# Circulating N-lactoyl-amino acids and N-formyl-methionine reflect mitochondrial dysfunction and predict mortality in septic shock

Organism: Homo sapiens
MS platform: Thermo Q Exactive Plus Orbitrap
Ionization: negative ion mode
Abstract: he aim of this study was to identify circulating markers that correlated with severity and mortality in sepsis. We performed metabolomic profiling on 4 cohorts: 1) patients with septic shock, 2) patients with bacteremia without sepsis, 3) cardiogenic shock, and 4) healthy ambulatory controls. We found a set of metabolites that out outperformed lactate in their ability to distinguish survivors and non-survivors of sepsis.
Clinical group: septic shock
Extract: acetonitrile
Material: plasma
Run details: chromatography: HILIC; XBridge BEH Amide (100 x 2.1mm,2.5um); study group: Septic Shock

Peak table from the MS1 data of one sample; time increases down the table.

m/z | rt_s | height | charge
514.137 | 290 | 7.4e5 | 1
513.141 | 290 | 2.1e5 | -
529.144 | 290 | 1.8e5 | 1
756.283 | 290 | 1.4e5 | -
250.057 | 290 | 9.7e4 | -
408.091 | 290 | 9.1e4 | -
278.981 | 290 | 6.9e4 | -
181.000 | 290 | 5.1e4 | -
536.162 | 290 | 4.8e4 | -
199.007 | 290 | 3.8e4 | -
351.075 | 290 | 3.3e4 | -
150.055 | 291 | 7.7e5 | -
506.151 | 291 | 6.4e5 | -
348.070 | 291 | 6.3e5 | 1
426.014 | 291 | 4.4e5 | -
483.148 | 291 | 4.1e5 | -
389.084 | 291 | 3.7e5 | -
471.125 | 291 | 2.9e5 | -
362.065 | 291 | 2.2e5 | -
194.906 | 291 | 1.5e5 | -
200.986 | 291 | 1.5e5 | -
200.968 | 291 | 1.4e5 | -
678.106 | 291 | 1.2e5 | -
343.995 | 291 | 9.9e4 | -
136.007 | 291 | 9.8e4 | -
112.937 | 291 | 7.6e4 | -
88.988 | 291 | 7.1e4 | -
156.066 | 291 | 6.4e4 | -
80.965 | 291 | 5.6e4 | -
195.051 | 291 | 5.1e4 | -
547.178 | 291 | 4.6e4 | -
110.036 | 291 | 4.6e4 | -
198.075 | 293 | 3.9e5 | -
455.131 | 293 | 2.8e5 | -
117.069 | 293 | 2.1e5 | -
271.155 | 293 | 1.4e5 | -
296.135 | 293 | 1.3e5 | -
620.081 | 293 | 1.1e5 | -
218.103 | 293 | 9.2e4 | -
345.003 | 293 | 4.3e4 | -
114.936 | 293 | 4.3e4 | -
227.961 | 294 | 5.9e5 | -
257.078 | 294 | 4.5e5 | -
307.047 | 294 | 3.6e5 | -
134.895 | 294 | 3.5e5 | -
189.040 | 294 | 1.5e5 | -
723.114 | 294 | 1.4e5 | -
333.057 | 294 | 9.8e4 | -
745.097 | 294 | 9.5e4 | -
136.892 | 294 | 8.9e4 | -
327.064 | 294 | 8.1e4 | -
377.135 | 294 | 7.2e4 | -
84.046 | 294 | 6.9e4 | -
191.108 | 294 | 6.3e4 | -
174.041 | 294 | 4.9e4 | -
136.991 | 294 | 3.4e4 | -
565.302 | 294 | 3.4e4 | -
281.067 | 295 | 6.7e5 | -
329.029 | 295 | 4.3e5 | -
275.032 | 295 | 4.2e5 | -
310.114 | 295 | 3.2e5 | -
418.001 | 295 | 3.2e5 | -
97.041 | 295 | 2.9e5 | -
900.862 | 295 | 2.9e5 | 1
286.978 | 295 | 2.6e5 | -
251.018 | 295 | 2.0e5 | -
174.077 | 295 | 1.8e5 | -
210.038 | 295 | 1.7e5 | -
156.053 | 295 | 1.6e5 | -
150.017 | 295 | 1.6e5 | -
476.025 | 295 | 1.4e5 | -
285.095 | 295 | 1.3e5 | -
104.036 | 295 | 1.3e5 | -
345.097 | 295 | 8.4e4 | -
269.140 | 295 | 8.2e4 | -
179.108 | 295 | 7.6e4 | -
106.041 | 295 | 7.1e4 | -
279.060 | 295 | 6.2e4 | -
316.045 | 295 | 5.7e4 | -
124.003 | 296 | 3.8e5 | -
175.018 | 296 | 1.9e5 | -
164.000 | 296 | 1.8e5 | -
255.087 | 296 | 1.6e5 | -
357.111 | 296 | 1.2e5 | -
223.098 | 296 | 1.2e5 | -
181.966 | 296 | 1.1e5 | -
369.121 | 296 | 9.8e4 | -
310.658 | 296 | 9.1e4 | -
364.092 | 296 | 7.6e4 | -
192.029 | 296 | 6.8e4 | -
338.109 | 297 | 2.8e5 | -
334.081 | 297 | 2.4e5 | -
182.025 | 297 | 1.1e5 | -
102.056 | 298 | 6.0e5 | -
293.069 | 298 | 5.2e5 | -
158.119 | 298 | 3.9e5 | -
202.109 | 298 | 2.3e5 | -
349.125 | 298 | 1.7e5 | -
262.130 | 298 | 1.7e5 | -
529.204 | 298 | 1.6e5 | -
218.140 | 298 | 1.0e5 | -
122.025 | 298 | 7.0e4 | -
78.986 | 300 | 1.4e5 | -
247.094 | 300 | 1.0e5 | -
366.117 | 301 | 8.4e5 | -
206.010 | 301 | 5.7e5 | -
160.061 | 301 | 4.8e5 | -
124.002 | 301 | 4.8e5 | -
142.051 | 301 | 4.1e5 | -
287.161 | 301 | 3.5e5 | -
245.043 | 301 | 3.2e5 | -
261.029 | 301 | 3.2e5 | -
193.018 | 301 | 2.6e5 | -
442.193 | 301 | 1.7e5 | -
247.040 | 301 | 1.2e5 | -
172.098 | 301 | 1.2e5 | -
332.130 | 301 | 1.1e5 | -
187.072 | 302 | 8.7e5 | -
241.108 | 302 | 6.2e5 | -
146.082 | 302 | 5.3e5 | -
278.062 | 302 | 4.2e5 | -
116.060 | 302 | 2.5e5 | -
326.146 | 302 | 2.3e5 | -
125.004 | 302 | 2.2e5 | -
115.053 | 302 | 2.2e5 | -
203.067 | 302 | 2.0e5 | -
313.115 | 302 | 1.8e5 | -
344.134 | 302 | 1.5e5 | -
288.014 | 302 | 9.1e4 | -
129.019 | 303 | 8.1e5 | -
299.136 | 303 | 7.4e5 | -
111.020 | 303 | 6.7e5 | -
353.157 | 303 | 6.0e5 | -
296.135 | 303 | 5.7e5 | -
125.007 | 303 | 5.4e5 | -
132.067 | 303 | 5.1e5 | -
291.103 | 303 | 5.0e5 | -
334.126 | 303 | 4.6e5 | -
219.045 | 303 | 3.6e5 | -
359.177 | 303 | 2.8e5 | -
185.066 | 303 | 2.7e5 | -
160.025 | 303 | 2.1e5 | -
176.039 | 303 | 1.8e5 | -
340.146 | 303 | 1.7e5 | -
231.098 | 303 | 1.5e5 | -
306.086 | 303 | 1.4e5 | -
309.088 | 303 | 1.2e5 | -
143.021 | 303 | 1.1e5 | -
215.138 | 303 | 1.0e5 | -
115.062 | 303 | 9.8e4 | -
283.068 | 303 | 9.1e4 | -
275.108 | 304 | 7.0e5 | -
175.025 | 304 | 6.0e5 | -
259.013 | 304 | 5.1e5 | -
248.072 | 304 | 5.0e5 | -
272.098 | 304 | 4.8e5 | -
112.017 | 304 | 4.5e5 | -
142.020 | 304 | 4.3e5 | -
185.057 | 304 | 3.9e5 | -
264.072 | 304 | 3.3e5 | -
401.076 | 304 | 3.2e5 | -
305.023 | 304 | 3.0e5 | -
506.151 | 304 | 2.8e5 | -
221.079 | 304 | 2.5e5 | -
133.014 | 304 | 2.4e5 | -
278.118 | 304 | 2.2e5 | -
314.092 | 304 | 1.8e5 | -
241.093 | 304 | 1.7e5 | -
178.072 | 304 | 1.6e5 | -
193.035 | 304 | 1.6e5 | -
324.094 | 304 | 1.4e5 | -
192.034 | 304 | 1.4e5 | -
302.155 | 304 | 1.3e5 | -
552.192 | 304 | 1.2e5 | -
356.102 | 304 | 1.2e5 | -
277.087 | 304 | 1.2e5 | -
114.031 | 304 | 1.0e5 | -
214.926 | 304 | 9.4e4 | -
401.697 | 305 | 8.0e5 | -
217.048 | 305 | 6.9e5 | -
311.666 | 305 | 5.2e5 | -
153.092 | 305 | 4.1e5 | -
121.039 | 305 | 3.3e5 | -
227.079 | 305 | 2.9e5 | -
84.009 | 305 | 2.3e5 | -
328.107 | 305 | 2.0e5 | -
113.020 | 305 | 2.0e5 | -
492.230 | 305 | 1.6e5 | -
155.108 | 305 | 8.3e4 | -
115.002 | 305 | 7.5e4 | -
222.047 | 307 | 8.2e5 | -
191.056 | 307 | 6.4e5 | -
775.847 | 307 | 5.6e5 | -
133.051 | 307 | 3.9e5 | -
145.062 | 307 | 3.7e5 | -
394.135 | 307 | 3.5e5 | -
259.077 | 307 | 2.9e5 | -
257.139 | 307 | 2.7e5 | -
119.030 | 307 | 2.2e5 | -
86.025 | 307 | 2.2e5 | -
318.113 | 307 | 2.0e5 | -
325.125 | 307 | 2.0e5 | -
88.004 | 307 | 1.7e5 | -
327.101 | 307 | 1.7e5 | -
255.072 | 307 | 1.4e5 | -
400.689 | 307 | 1.3e5 | -
110.025 | 307 | 1.0e5 | -
180.369 | 307 | 8.3e4 | -
319.115 | 308 | 6.3e5 | -
348.143 | 308 | 4.6e5 | -
325.135 | 308 | 3.2e5 | -
249.061 | 308 | 2.3e5 | -
216.099 | 308 | 2.2e5 | -
404.708 | 308 | 2.1e5 | -
109.041 | 308 | 2.0e5 | -
128.005 | 308 | 1.8e5 | -
955.909 | 308 | 1.6e5 | -
269.060 | 308 | 1.5e5 | -
307.084 | 308 | 1.2e5 | -
320.111 | 308 | 9.0e4 | -
139.051 | 309 | 5.4e5 | -
171.066 | 309 | 3.6e5 | -
202.120 | 309 | 3.2e5 | -
219.064 | 309 | 2.9e5 | -
162.059 | 309 | 2.9e5 | -
407.096 | 309 | 2.8e5 | -
201.038 | 309 | 2.4e5 | -
270.092 | 309 | 2.3e5 | -
153.059 | 309 | 2.0e5 | -
205.052 | 309 | 1.5e5 | -
113.993 | 309 | 1.4e5 | -
226.057 | 309 | 1.4e5 | -
335.129 | 309 | 1.2e5 | -
86.001 | 309 | 1.0e5 | -
117.019 | 310 | 8.6e5 | -
148.052 | 310 | 8.5e5 | -
316.117 | 310 | 8.5e5 | -
115.040 | 310 | 6.9e5 | -
76.040 | 310 | 6.3e5 | -
107.035 | 310 | 5.8e5 | -
163.061 | 310 | 5.5e5 | -
231.082 | 310 | 4.7e5 | -
159.077 | 310 | 3.2e5 | -
117.033 | 310 | 3.1e5 | -
377.145 | 310 | 2.9e5 | -
321.080 | 310 | 2.7e5 | -
271.067 | 310 | 2.4e5 | -
183.060 | 310 | 2.2e5 | -
120.045 | 310 | 2.0e5 | -
182.057 | 310 | 2.0e5 | -
134.036 | 310 | 1.3e5 | -
159.030 | 310 | 1.1e5 | -
177.757 | 310 | 1.1e5 | -
76.028 | 310 | 1.1e5 | -
244.094 | 311 | 8.3e5 | -
122.045 | 311 | 8.2e5 | -
153.017 | 311 | 7.8e5 | -
112.017 | 311 | 7.5e5 | -
91.029 | 311 | 6.7e5 | -
364.137 | 311 | 6.1e5 | -
99.045 | 311 | 5.6e5 | -
567.318 | 311 | 5.0e5 | -
368.049 | 311 | 4.6e5 | -
102.046 | 311 | 4.6e5 | -
261.059 | 311 | 4.2e5 | -
77.016 | 311 | 4.0e5 | -
378.150 | 311 | 3.6e5 | -
81.035 | 311 | 3.6e5 | -
120.057 | 311 | 3.5e5 | -
156.027 | 311 | 3.5e5 | -
94.039 | 311 | 3.4e5 | -
110.045 | 311 | 3.0e5 | -
412.039 | 311 | 2.9e5 | -
559.209 | 311 | 2.8e5 | -
370.156 | 311 | 2.6e5 | -
267.079 | 311 | 2.5e5 | -
204.051 | 311 | 2.4e5 | -
282.084 | 311 | 2.2e5 | -
425.141 | 311 | 2.1e5 | -
152.056 | 311 | 2.0e5 | -
169.070 | 311 | 2.0e5 | -
207.051 | 311 | 1.9e5 | -
86.052 | 311 | 1.8e5 | -
303.112 | 311 | 1.7e5 | -
99.028 | 311 | 1.4e5 | -
381.102 | 311 | 1.2e5 | -
151.059 | 311 | 1.2e5 | -
245.139 | 312 | 8.0e5 | -
288.140 | 312 | 6.2e5 | -
135.048 | 312 | 3.9e5 | -
547.169 | 312 | 2.9e5 | -
92.032 | 312 | 2.4e5 | -
255.114 | 312 | 2.2e5 | -
179.072 | 312 | 2.0e5 | -
179.084 | 312 | 1.9e5 | -
186.077 | 312 | 1.5e5 | -
135.013 | 312 | 1.3e5 | -
225.055 | 312 | 1.2e5 | -
243.049 | 312 | 1.0e5 | -
114.992 | 312 | 9.5e4 | -
135.024 | 313 | 7.8e5 | -
118.051 | 313 | 6.9e5 | -
231.124 | 313 | 5.9e5 | -
223.020 | 313 | 5.8e5 | -
553.189 | 313 | 4.2e5 | -
215.067 | 313 | 4.1e5 | -
127.001 | 313 | 3.5e5 | -
135.023 | 313 | 3.1e5 | -
130.051 | 313 | 2.9e5 | -
193.072 | 313 | 2.2e5 | -
162.041 | 313 | 2.1e5 | -
252.074 | 313 | 1.8e5 | -
135.040 | 313 | 1.7e5 | -
371.126 | 313 | 1.7e5 | -
383.065 | 313 | 1.3e5 | -
389.086 | 313 | 1.3e5 | -
145.014 | 315 | 7.5e5 | -
217.108 | 315 | 3.4e5 | -
125.036 | 315 | 1.9e5 | -
275.054 | 315 | 1.7e5 | -
293.176 | 315 | 1.6e5 | -
137.024 | 315 | 8.8e4 | -
256.991 | 316 | 9.3e5 | -
353.105 | 316 | 7.0e5 | -
267.110 | 316 | 6.2e5 | -
189.003 | 316 | 5.6e5 | -
271.006 | 316 | 5.3e5 | -
319.067 | 316 | 5.3e5 | -
284.145 | 316 | 5.1e5 | -
256.094 | 316 | 4.6e5 | -
411.127 | 316 | 3.4e5 | -
400.995 | 316 | 2.6e5 | -
117.929 | 316 | 2.3e5 | -
331.027 | 316 | 2.0e5 | -
278.070 | 316 | 1.9e5 | -
287.089 | 316 | 1.9e5 | -
168.981 | 316 | 1.9e5 | -
159.041 | 316 | 1.7e5 | -
230.103 | 316 | 1.6e5 | -
114.934 | 316 | 1.3e5 | -
224.056 | 316 | 1.1e5 | -
217.048 | 316 | 1.0e5 | -
547.042 | 317 | 8.9e5 | -
96.021 | 317 | 6.2e5 | -
172.025 | 317 | 6.0e5 | -
245.043 | 317 | 5.0e5 | -
187.098 | 317 | 4.8e5 | -
278.981 | 317 | 4.7e5 | -
183.029 | 317 | 4.4e5 | -
343.995 | 317 | 3.0e5 | -
373.006 | 317 | 2.7e5 | -
158.082 | 317 | 2.6e5 | -
379.069 | 317 | 2.3e5 | -
96.960 | 317 | 2.1e5 | -
225.088 | 317 | 1.8e5 | -
112.999 | 317 | 1.7e5 | -
199.007 | 317 | 1.5e5 | -
174.041 | 317 | 1.4e5 | -
454.093 | 317 | 1.3e5 | -
199.969 | 317 | 1.3e5 | -
624.338 | 317 | 1.3e5 | -
189.041 | 317 | 9.4e4 | -
97.005 | 317 | 8.8e4 | -
345.069 | 317 | 8.2e4 | -
96.970 | 317 | 5.3e4 | -
266.946 | 318 | 7.4e5 | -
209.067 | 318 | 5.7e5 | -
200.986 | 318 | 4.6e5 | -
83.764 | 318 | 2.3e5 | -
181.000 | 318 | 2.3e5 | -
372.042 | 318 | 2.1e5 | -
557.260 | 318 | 1.0e5 | -
127.015 | 318 | 8.0e4 | -
104.044 | 318 | 5.6e4 | -
132.020 | 318 | 5.4e4 | -
293.114 | 319 | 4.5e5 | -
333.069 | 319 | 4.3e5 | -
386.060 | 319 | 2.5e5 | -
346.079 | 319 | 2.2e5 | -
285.002 | 319 | 1.9e5 | -
324.093 | 319 | 1.7e5 | -
211.028 | 319 | 1.6e5 | -
419.067 | 319 | 1.5e5 | -
88.988 | 319 | 1.5e5 | -
156.005 | 319 | 6.9e4 | -
115.004 | 319 | 5.0e4 | -
322.083 | 321 | 6.0e5 | -
359.048 | 321 | 5.5e5 | -
209.030 | 321 | 3.2e5 | -
328.103 | 321 | 2.6e5 | -
279.053 | 321 | 2.4e5 | -
111.009 | 321 | 2.3e5 | -
171.041 | 321 | 1.8e5 | -
194.906 | 321 | 1.6e5 | -
134.895 | 321 | 9.4e4 | -
130.023 | 321 | 7.0e4 | -
103.040 | 322 | 8.8e5 | -
415.184 | 322 | 5.8e5 | -
215.092 | 322 | 5.3e5 | -
117.019 | 322 | 3.6e5 | -
